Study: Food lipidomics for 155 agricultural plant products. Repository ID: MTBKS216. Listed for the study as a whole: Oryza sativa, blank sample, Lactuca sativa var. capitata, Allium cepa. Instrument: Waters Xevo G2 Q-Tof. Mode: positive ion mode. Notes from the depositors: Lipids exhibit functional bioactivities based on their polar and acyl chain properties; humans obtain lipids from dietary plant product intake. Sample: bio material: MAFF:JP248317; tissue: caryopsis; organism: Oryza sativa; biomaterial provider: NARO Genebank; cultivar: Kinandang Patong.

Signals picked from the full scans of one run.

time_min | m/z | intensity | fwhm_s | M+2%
6.75 | 199.1010 | 6.9e2 | 2 | -
6.75 | 937.7494 | 6.4e2 | 3 | -
6.76 | 427.3721 | 1.8e3 | 12 | -
6.76 | 884.7317 | 1.0e3 | 10 | -
6.76 | 271.1567 | 7.7e2 | 2 | -
6.76 | 209.1203 | 7.1e2 | 3 | -
6.76 | 615.5285 | 1.7e3 | 3 | -
6.76 | 864.7544 | 1.2e3 | 3 | -
6.76 | 652.6630 | 1.1e3 | 2 | -
6.76 | 616.5400 | 6.7e2 | 5 | -
6.76 | 338.3436 | 6.2e2 | 3 | -
6.77 | 773.2742 | 9.9e2 | 5 | -
6.77 | 726.6311 | 8.5e2 | 3 | -
6.77 | 956.8009 | 7.8e2 | 4 | -
6.77 | 699.5849 | 7.4e2 | 5 | -
6.77 | 157.0869 | 7.4e2 | 6 | -
6.77 | 187.1294 | 6.5e2 | 2 | -
6.77 | 225.1129 | 6.4e2 | 2 | -
6.77 | 267.1491 | 5.9e2 | 4 | -
6.78 | 919.7256 | 1.5e3 | 3 | -
6.78 | 772.2616 | 9.8e2 | 2 | -
6.78 | 427.3785 | 2.0e3 | 20 | -
6.78 | 188.9582 | 1.6e3 | 44 | -
6.78 | 420.3208 | 1.5e3 | 32 | -
6.78 | 863.7539 | 1.3e3 | 3 | -
6.78 | 547.5077 | 1.1e3 | 3 | -
6.78 | 260.1516 | 6.7e2 | 10 | -
6.79 | 449.3387 | 8.1e2 | 28 | -
6.79 | 444.4058 | 7.6e2 | 2 | -
6.79 | 117.0935 | 7.3e2 | 6 | -
6.79 | 834.7157 | 6.5e2 | 3 | -
6.79 | 955.8018 | 1.1e3 | 4 | -
6.79 | 195.1385 | 8.4e2 | 4 | -
6.79 | 886.7482 | 6.1e2 | 2 | -
6.79 | 880.7448 | 5.9e2 | 5 | -
6.79 | 139.0543 | 1.1e3 | 4 | -
6.79 | 185.1184 | 8.6e2 | 2 | -
6.79 | 229.1384 | 7.3e2 | 3 | -
6.79 | 141.0945 | 7.1e2 | 5 | -
6.79 | 885.7241 | 6.1e2 | 4 | -
